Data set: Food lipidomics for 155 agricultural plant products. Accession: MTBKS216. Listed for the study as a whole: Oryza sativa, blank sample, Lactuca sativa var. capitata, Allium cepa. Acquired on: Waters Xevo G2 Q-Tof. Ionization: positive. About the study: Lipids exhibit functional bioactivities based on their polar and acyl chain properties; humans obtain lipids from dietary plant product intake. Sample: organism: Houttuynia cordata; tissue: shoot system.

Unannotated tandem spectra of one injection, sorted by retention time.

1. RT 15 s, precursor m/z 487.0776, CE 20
108.0129 | 45; 121.0675 | 45; 127.0333 | 45; 137.0554 | 88; 137.0653 | 63; 147.0486 | 59; 181.0473 | 74; 185.0282 | 64; 185.0419 | 300; 186.0447 | 233; 265.1011 | 41; 324.0258 | 158; 325.0116 | 131; 325.0312 | 241; 326.2457 | 45; 387.0541 | 52; 487.0780 | 1000

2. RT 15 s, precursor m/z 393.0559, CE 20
101.0005 | 576; 103.0414 | 636; 105.0550 | 545; 111.0399 | 1000; 137.0624 | 576; 179.1444 | 667; 197.1149 | 849; 207.0495 | 545; 332.2062 | 758; 347.1609 | 727

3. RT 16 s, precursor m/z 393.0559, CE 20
103.0466 | 409; 106.0346 | 591; 108.0839 | 477; 111.0916 | 432; 127.0196 | 705; 135.0797 | 545; 137.0578 | 432; 145.0038 | 909; 145.0360 | 1000; 171.0638 | 409; 177.0463 | 659; 179.0735 | 432; 195.1019 | 477; 200.0774 | 455; 214.1276 | 818; 276.8921 | 455

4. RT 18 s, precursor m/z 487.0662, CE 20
106.0555 | 245; 116.0699 | 286; 121.0608 | 286; 122.0969 | 214; 123.0429 | 204; 130.0831 | 449; 137.0593 | 623; 154.0918 | 235; 175.0697 | 194; 185.0412 | 513; 185.0496 | 425; 224.1035 | 184; 227.1049 | 194; 233.0735 | 204; 251.1066 | 214; 323.0555 | 1000; 324.0188 | 427; 324.0351 | 367; 325.0396 | 612; 326.0487 | 184; 414.0787 | 245

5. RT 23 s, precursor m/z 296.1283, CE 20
105.0305 | 168; 105.0703 | 163; 165.0735 | 122; 166.0777 | 457; 176.0608 | 147; 177.0619 | 163; 177.0777 | 213; 178.0811 | 259; 190.0781 | 112; 191.0897 | 178; 201.0628 | 107; 202.0578 | 127; 203.0757 | 279; 204.0706 | 224; 204.0875 | 107; 205.0558 | 152; 205.0707 | 208; 205.0823 | 102; 217.0888 | 122; 218.0912 | 1000; 219.0962 | 330; 223.0750 | 122; 225.0805 | 208; 231.0677 | 203; 232.0666 | 132; 232.0831 | 137; 233.0599 | 112; 235.0691 | 239; 246.0903 | 508; 247.0873 | 188; 248.0767 | 152; 248.1015 | 208; 249.0549 | 102; 250.1007 | 254; 251.0648 | 310; 251.0968 | 269

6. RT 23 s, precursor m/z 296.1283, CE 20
138.9886 | 205; 149.0331 | 162; 159.1160 | 97; 165.0617 | 108; 165.0721 | 135; 176.0626 | 572; 177.0578 | 108; 177.0730 | 307; 178.0726 | 119; 193.0682 | 156; 197.1385 | 124; 201.0800 | 227; 203.0785 | 146; 204.0744 | 674; 204.0987 | 367; 205.0588 | 102; 206.0857 | 113; 209.0551 | 264; 217.0919 | 108; 217.1048 | 248; 218.0806 | 194; 218.0977 | 836; 219.1084 | 140; 232.0508 | 124; 232.0701 | 167; 233.0529 | 97; 236.1650 | 205; 239.1008 | 108; 240.7271 | 113; 246.0817 | 280; 246.0923 | 1000; 247.0947 | 102; 248.0674 | 119; 250.0974 | 173; 262.0896 | 200; 263.0865 | 237

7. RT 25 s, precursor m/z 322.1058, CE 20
103.0580 | 72; 165.0782 | 71; 192.0843 | 74; 193.0734 | 126; 203.0790 | 90; 204.0811 | 184; 205.0880 | 92; 208.0922 | 65; 222.0954 | 66; 232.0678 | 87; 233.0846 | 153; 234.0786 | 185; 249.0837 | 111; 250.0704 | 94; 250.0842 | 235; 251.1033 | 66; 261.0744 | 388; 262.0876 | 524; 263.0979 | 141; 264.0881 | 75; 274.0539 | 196; 276.0685 | 134; 277.0685 | 190; 278.0696 | 227; 278.0873 | 891; 279.0824 | 455; 290.0846 | 169; 291.0911 | 121; 292.0503 | 155; 292.0726 | 189; 293.0716 | 114; 306.0788 | 1000; 307.0812 | 686; 307.1067 | 86; 308.0798 | 96; 322.1028 | 766

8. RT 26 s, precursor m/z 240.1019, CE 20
105.0315 | 110; 120.0793 | 82; 121.0282 | 1000; 122.0267 | 147; 182.0743 | 22

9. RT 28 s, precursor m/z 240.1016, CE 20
105.0367 | 75; 120.0743 | 186; 120.0811 | 125; 121.0170 | 134; 121.0286 | 1000; 121.0348 | 374; 153.1012 | 35; 156.9724 | 29

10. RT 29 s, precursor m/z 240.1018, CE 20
108.0864 | 138; 120.0781 | 118; 121.0293 | 1000; 122.0178 | 39; 122.0280 | 63; 122.0337 | 113; 125.0592 | 21; 151.0833 | 22; 152.0607 | 23; 209.0522 | 23

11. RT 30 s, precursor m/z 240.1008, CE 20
103.0568 | 72; 105.0373 | 35; 109.0965 | 24; 111.0371 | 23; 120.0743 | 88; 121.0295 | 1000; 121.0862 | 65; 125.0456 | 28; 222.0807 | 38

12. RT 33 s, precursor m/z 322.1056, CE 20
135.0498 | 127; 149.0924 | 79; 163.0037 | 105; 166.0752 | 106; 204.0781 | 297; 216.0768 | 103; 221.0323 | 257; 222.0891 | 94; 232.0784 | 84; 233.0769 | 180; 234.0544 | 216; 234.0885 | 120; 235.0668 | 149; 236.0730 | 127; 249.0768 | 96; 249.0991 | 94; 250.0775 | 445; 251.0949 | 86; 261.0775 | 381; 262.0684 | 134; 262.0841 | 151; 263.1002 | 94; 277.0746 | 105; 278.0709 | 582; 278.0850 | 782; 279.0903 | 91; 280.0924 | 108; 290.0741 | 185; 292.0447 | 199; 292.0589 | 151; 304.0693 | 84; 306.0550 | 304; 306.0751 | 1000; 307.0754 | 275; 307.0915 | 104; 309.0735 | 237

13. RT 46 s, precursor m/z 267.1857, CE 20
108.0613 | 127; 108.0704 | 160; 115.0541 | 94; 118.0627 | 143; 119.0653 | 136; 139.0493 | 89; 139.0568 | 359; 140.0556 | 254; 144.0707 | 101; 154.0650 | 174; 156.0858 | 115; 166.0617 | 928; 166.0690 | 768; 167.0735 | 658; 168.0676 | 320; 169.0883 | 417; 169.0969 | 244; 170.0898 | 94; 170.1012 | 73; 181.0675 | 73; 181.0758 | 73; 182.0771 | 400; 182.1046 | 188; 183.0903 | 1000; 183.0979 | 990; 184.0709 | 254; 184.0963 | 478; 184.1057 | 819; 194.0931 | 797; 209.1311 | 101; 210.1131 | 186; 211.1145 | 823; 211.1308 | 737; 212.1294 | 147; 228.0781 | 157; 253.1785 | 87

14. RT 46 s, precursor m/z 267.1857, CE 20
100.1160 | 107; 107.0664 | 37; 109.0995 | 46; 113.0733 | 74; 118.0643 | 89; 119.0647 | 57; 127.0522 | 72; 129.0598 | 39; 140.0535 | 197; 140.0629 | 61; 156.0851 | 61; 166.0678 | 1000; 167.0729 | 139; 167.0821 | 112; 168.0806 | 248; 169.0808 | 84; 169.0921 | 94; 181.0754 | 80; 182.0772 | 382; 182.0879 | 315; 182.0975 | 96; 183.0789 | 70; 183.0914 | 501; 183.0991 | 286; 184.1001 | 950; 185.0915 | 94; 185.1037 | 209; 185.1119 | 114; 210.0968 | 106; 210.1115 | 193; 211.1179 | 436; 211.1292 | 348; 212.1280 | 70; 223.0828 | 46; 253.0991 | 168; 253.1723 | 126

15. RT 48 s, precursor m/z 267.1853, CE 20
118.0675 | 50; 119.0656 | 42; 127.0609 | 78; 139.0588 | 56; 140.0267 | 44; 140.0488 | 247; 141.0593 | 40; 152.0694 | 42; 166.0596 | 322; 166.0686 | 393; 167.0583 | 79; 167.0694 | 575; 167.0803 | 202; 168.0724 | 129; 169.0481 | 38; 169.0848 | 340; 169.1012 | 62; 170.0808 | 135; 170.1012 | 123; 181.0728 | 40; 181.0843 | 40; 182.0864 | 666; 183.0884 | 740; 184.0612 | 40; 184.1004 | 1000; 185.0996 | 68; 193.0884 | 64; 194.0979 | 72; 210.1168 | 157; 211.1137 | 682; 211.1296 | 197; 212.1139 | 42; 212.1345 | 84; 253.1773 | 66; 255.1959 | 74; 267.1856 | 219

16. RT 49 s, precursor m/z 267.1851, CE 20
118.0470 | 43; 118.0630 | 142; 121.0661 | 34; 129.0710 | 89; 133.0805 | 52; 133.0997 | 44; 139.0530 | 69; 140.0542 | 131; 165.8806 | 36; 166.0621 | 1000; 167.0600 | 125; 167.0738 | 375; 168.0761 | 138; 169.0903 | 250; 176.0757 | 115; 181.0789 | 223; 182.0805 | 217; 182.0896 | 180; 183.0801 | 80; 183.0908 | 320; 183.1010 | 115; 184.0954 | 299; 184.1052 | 239; 185.0776 | 138; 185.0947 | 120; 185.1053 | 139; 186.0120 | 41; 193.1022 | 97; 195.1005 | 54; 210.1165 | 74; 210.1354 | 54; 211.1182 | 298; 211.1290 | 658; 212.1258 | 92; 213.1305 | 41; 254.1629 | 43

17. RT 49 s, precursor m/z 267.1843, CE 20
107.0746 | 35; 113.0264 | 29; 117.0580 | 62; 118.0666 | 37; 119.0661 | 37; 121.1043 | 63; 127.0566 | 62; 139.0484 | 28; 139.0554 | 101; 140.0508 | 28; 143.0710 | 106; 156.0781 | 105; 166.0706 | 788; 167.0623 | 60; 167.0742 | 238; 167.0862 | 83; 168.0799 | 93; 169.0804 | 52; 169.0936 | 29; 181.0780 | 28; 182.0846 | 333; 183.0925 | 1000; 184.0738 | 66; 184.1011 | 239; 185.1018 | 42; 193.0369 | 28; 194.0895 | 32; 195.0966 | 32; 210.1106 | 69; 211.1195 | 217; 212.1326 | 214; 253.1721 | 102

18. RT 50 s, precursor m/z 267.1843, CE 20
115.0553 | 39; 117.0634 | 48; 118.0620 | 52; 118.0690 | 46; 119.0696 | 52; 139.0509 | 530; 140.0479 | 304; 155.0677 | 76; 166.0650 | 1000; 167.0622 | 96; 167.0713 | 311; 168.0814 | 65; 169.0835 | 150; 181.0659 | 69; 182.0764 | 178; 182.0946 | 185; 183.0833 | 251; 183.0900 | 497; 183.1052 | 152; 184.1009 | 950; 185.0993 | 46; 185.1071 | 193; 186.1065 | 85; 192.1588 | 46; 194.1122 | 41; 196.0845 | 43; 211.1199 | 708; 212.1185 | 38; 212.1304 | 137; 238.1008 | 76

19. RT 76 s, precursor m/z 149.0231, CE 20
110.0994 | 1000

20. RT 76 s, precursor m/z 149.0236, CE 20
121.0335 | 1000

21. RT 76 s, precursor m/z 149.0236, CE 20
121.0293 | 1000; 131.0628 | 826

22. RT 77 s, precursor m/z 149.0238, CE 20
149.0159 | 1000

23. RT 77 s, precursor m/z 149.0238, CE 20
117.8874 | 1000

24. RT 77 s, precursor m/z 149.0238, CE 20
119.6222 | 297; 141.6424 | 1000

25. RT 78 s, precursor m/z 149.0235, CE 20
106.9095 | 1000

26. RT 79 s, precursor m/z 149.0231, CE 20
111.8936 | 1000

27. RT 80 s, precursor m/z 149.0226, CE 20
105.0477 | 1000

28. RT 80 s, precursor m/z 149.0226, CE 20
101.6636 | 581; 107.0690 | 968; 121.0884 | 1000

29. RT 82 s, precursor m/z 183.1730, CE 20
145.0795 | 1000

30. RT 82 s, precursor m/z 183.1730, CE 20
119.0609 | 688; 126.0976 | 1000
